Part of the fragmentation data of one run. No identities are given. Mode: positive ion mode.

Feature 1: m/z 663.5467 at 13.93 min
m/z = 495.336 551.407 439.265 496.334 607.472 663.550 552.408 608.481 439.333 247.251 384.201 553.404 551.487 440.266 125.149 495.406 121.082 487.917 251.121 572.280 497.343 184.795 297.228 569.397 439.327 307.145 327.133 364.266
height = 100 64 43 42 40 25 20 20 12 12 10 10 9 8 7 7 7 7 6 6 6 6 6 6 6 5 5 5

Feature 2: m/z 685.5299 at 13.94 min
m/z = 685.532 497.343 665.552 683.524 247.243 484.980 470.274 664.698 682.658 220.253 329.371 551.967 552.414 629.660 553.417 674.285 298.322 403.242 417.895 609.453 675.199 599.512 441.263 599.303 359.200 652.450 554.286 608.487
height = 100 6 6 6 5 4 4 4 4 4 4 4 4 4 3 3 3 3 3 3 3 3 3 3 3 3 3 3

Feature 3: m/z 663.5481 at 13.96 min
m/z = 495.335 551.405 496.337 607.473 439.264 608.474 552.404 663.551 383.202 497.328 440.269 327.120 496.406 494.690 553.407 449.684 247.244 384.203 550.498 291.268 441.297 609.490 608.223 495.137 127.161 337.214 363.230 660.523
height = 100 60 46 42 34 22 20 18 12 11 10 7 6 6 6 6 5 5 5 5 5 5 5 5 5 5 4 4

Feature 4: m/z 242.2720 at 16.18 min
m/z = 142.153 242.271 186.211 129.039 111.033 184.195 131.020 225.133 128.026 100.106 150.069 145.059 161.040 226.084 207.117 214.128 101.111 138.095 144.072 183.089 216.108 95.006 162.116 227.120 143.155 155.083 199.091 223.124
height = 100 89 40 35 25 23 20 16 15 13 13 12 11 10 10 10 10 9 9 9 9 9 9 9 9 9 9 9

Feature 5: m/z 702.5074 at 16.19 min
m/z = 339.272 364.242 337.258 265.236 340.282 266.265 563.499 365.239 184.058 121.091 267.270 279.257 247.226 313.256 308.281 136.005 155.000 562.497 135.108 71.062 341.277 565.536 113.090 237.211 163.142 125.130 280.253 339.334
height = 100 27 23 22 21 19 18 16 14 13 13 12 12 12 11 11 10 10 10 9 9 9 9 9 8 8 8 8

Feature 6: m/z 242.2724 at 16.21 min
m/z = 242.272 186.209 142.152 100.108 184.195 127.027 143.153 226.103 111.031 200.096 223.154 101.113 156.047 158.060 95.002 128.130 112.107 147.067 142.068 198.211 122.083 185.192 113.008 182.120 128.031 133.075 159.066 171.095
height = 100 60 59 37 24 15 11 11 10 10 10 10 10 10 9 9 8 8 8 8 8 8 8 8 7 7 7 7

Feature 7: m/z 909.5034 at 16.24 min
m/z = 283.006 909.502 649.490 341.289 627.509 286.978 650.490 628.515 907.486 284.007 264.997 443.228 629.518 203.171 133.094 342.290 203.047 301.018 285.013 461.244 667.486 267.255 301.012 648.477 463.206 625.236 184.064 625.272
height = 100 19 14 9 9 8 8 6 6 5 4 4 4 3 3 2 2 2 2 2 2 2 2 2 2 2 2 2

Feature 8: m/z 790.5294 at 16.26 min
m/z = 184.067 605.529 606.530 185.070 603.508 265.243 341.290 339.276 607.537 788.583 787.575 124.996 604.518 267.260 186.069 352.275 109.098 163.144 135.111 104.102 97.099 786.568 165.159 95.084 155.002 508.291 340.281
height = 100 26 12 10 4 4 4 4 3 3 3 3 3 2 2 2 1 1 1 1 1 1 1 1 1 1 1

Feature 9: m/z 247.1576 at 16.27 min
m/z = 124.083 148.082 165.106 125.087 149.085 107.057 189.102 164.070 206.140 123.114 156.934 232.084 108.061 161.115 190.098 102.090 110.085 178.912 191.131 109.084 117.064 123.906 162.116 230.128 159.073 231.142 147.079 155.992
height = 100 33 25 10 8 6 5 4 4 3 3 3 3 3 3 3 3 3 3 3 3 3 3 3 3 3 3 3

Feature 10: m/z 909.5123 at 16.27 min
m/z = 283.010 909.518 649.493 628.514 341.294 627.512 184.068 629.514 286.978 630.521 650.502 342.298 907.506 443.246 667.499 203.043 907.488 651.505 284.008 625.258 463.195 648.480 305.961 684.336 203.163 91.050 185.033 342.349
height = 100 26 17 15 12 8 8 8 7 6 5 4 4 3 3 3 3 3 3 2 2 2 2 2 2 2 2 2

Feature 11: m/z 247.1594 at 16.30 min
m/z = 124.084 148.082 125.087 107.058 165.109 149.083 108.059 189.107 230.079 166.117 206.134 150.084 96.929 140.896 167.066 99.960 90.122 172.083 189.140 133.073 160.081 129.038 177.128 129.972 212.084 135.967 236.864 245.174
height = 100 46 18 17 17 11 7 5 5 4 4 4 4 4 4 4 4 4 4 4 4 3 3 3 3 3 3 3

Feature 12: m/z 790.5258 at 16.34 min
m/z = 184.066 605.526 606.530 185.068 603.507 604.513 788.591 341.291 267.256 352.271 607.531 124.995 265.240 339.275 787.573 149.125 155.003 186.072 109.097 123.111 247.230 787.645 121.097 354.282 263.226 266.249 95.083 526.283
height = 100 37 18 13 11 4 4 4 4 4 4 4 3 3 3 3 3 2 2 2 2 2 2 2 1 1 1 1

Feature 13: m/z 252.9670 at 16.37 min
m/z = 115.960 117.957 116.968 190.867 200.869 119.954 208.877 133.969 226.885 142.950 100.958 133.099 194.069 95.090 98.964 134.967 135.968 127.951 191.868 203.867 213.885 227.867 195.140 185.864 213.852 156.981 175.880 231.949
height = 100 56 32 25 22 18 17 16 13 12 10 10 10 10 10 10 10 9 9 9 9 9 8 8 8 8 8 8

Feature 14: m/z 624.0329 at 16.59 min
m/z = 622.030 540.007 477.988 558.016 393.969 624.031 475.992 413.976 331.953 455.986 415.972 541.008 290.926 351.961 269.935 373.962 333.946 478.984 353.954 476.997 309.950
height = 100 16 8 5 4 3 3 3 3 2 2 2 2 2 1 1 1 1 1 1 1

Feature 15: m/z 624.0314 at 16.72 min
m/z = 622.029 540.006 477.989 558.017 393.970 413.976 624.030 475.990 415.974 455.986 351.962 331.955 457.978 541.010 289.945 478.992 125.992 333.950 395.966 352.945 311.947 274.934
height = 100 13 6 6 4 4 4 4 3 3 3 2 2 2 1 1 1 1 1 1 1 1

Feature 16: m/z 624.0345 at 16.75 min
m/z = 622.028 540.003 477.989 558.016 393.970 455.987 475.994 331.954 415.973 624.030 413.975 351.958 541.008 457.985 353.953 478.986 289.941 349.969 373.960
height = 100 16 6 6 5 4 4 3 3 3 3 2 2 1 1 1 1 1 1

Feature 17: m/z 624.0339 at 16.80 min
m/z = 622.029 540.005 477.989 558.015 624.031 455.987 393.970 475.993 415.970 331.953 413.977 541.008 269.936 457.980 351.959 353.956 287.947 373.961 311.948 290.928
height = 100 17 6 4 4 4 4 3 3 3 3 3 2 2 1 1 1 1 1 1

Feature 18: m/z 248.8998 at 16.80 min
m/z = 115.960 133.970 113.961 185.927 190.929 167.918 190.866 197.890 160.090 172.863 126.879 184.083 184.869 148.088 227.011 178.935 75.986 142.037 156.890 198.929 202.939 217.039 117.964 136.875 111.875 133.072 205.931 208.949
height = 100 61 21 17 17 16 14 14 13 13 12 12 11 11 11 11 11 10 10 10 10 10 10 10 9 9 9 9

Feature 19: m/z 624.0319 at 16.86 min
m/z = 622.030 540.005 477.988 558.015 475.992 393.971 413.977 455.986 331.953 624.033 541.003 289.942 351.961 415.971 290.927 457.983 478.983 353.950 291.938
height = 100 14 7 6 4 3 2 2 2 2 2 2 2 2 2 1 1 1 1

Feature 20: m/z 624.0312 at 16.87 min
m/z = 622.029 540.005 477.989 558.016 393.970 475.992 455.987 413.977 331.954 541.007 415.971 624.035 351.960 289.944 457.985 290.928 291.937 125.990 269.935 373.963 274.933 395.968 478.986
height = 100 17 7 6 5 5 4 3 3 3 3 3 2 2 2 1 1 1 1 1 1 1 1

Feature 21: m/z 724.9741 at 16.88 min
m/z = 701.966 703.955 681.944 711.960 683.966 713.961 602.030 685.938 522.271 336.803 702.953 724.975 622.029 704.959 542.010 246.863 460.924 550.657 119.085 201.861 526.318 540.989 663.933 273.798 561.668 582.015 133.067 435.704
height = 100 62 37 29 26 18 17 17 16 15 15 15 14 14 13 13 13 12 12 12 12 12 12 11 11 11 11 11

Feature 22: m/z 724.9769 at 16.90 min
m/z = 701.960 703.959 681.951 702.958 683.953 582.014 711.961 695.836 712.972 682.943 172.876 481.682 514.600 704.947 576.567 644.020 477.889 602.010 439.211 472.702 609.764 268.900 408.856 559.273 468.287 432.922 689.052 448.756
height = 100 61 40 39 27 25 22 14 14 13 12 12 12 12 11 11 11 11 11 11 11 10 10 10 10 10 10 10

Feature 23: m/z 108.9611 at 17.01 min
m/z = 97.930 98.964 90.907 96.944 95.950 89.941 60.954
height = 100 98 84 83 75 72 47

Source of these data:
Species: Homo sapiens
MS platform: maXis
Method: organic extract, maXis
Material: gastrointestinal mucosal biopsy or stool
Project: Human dataset
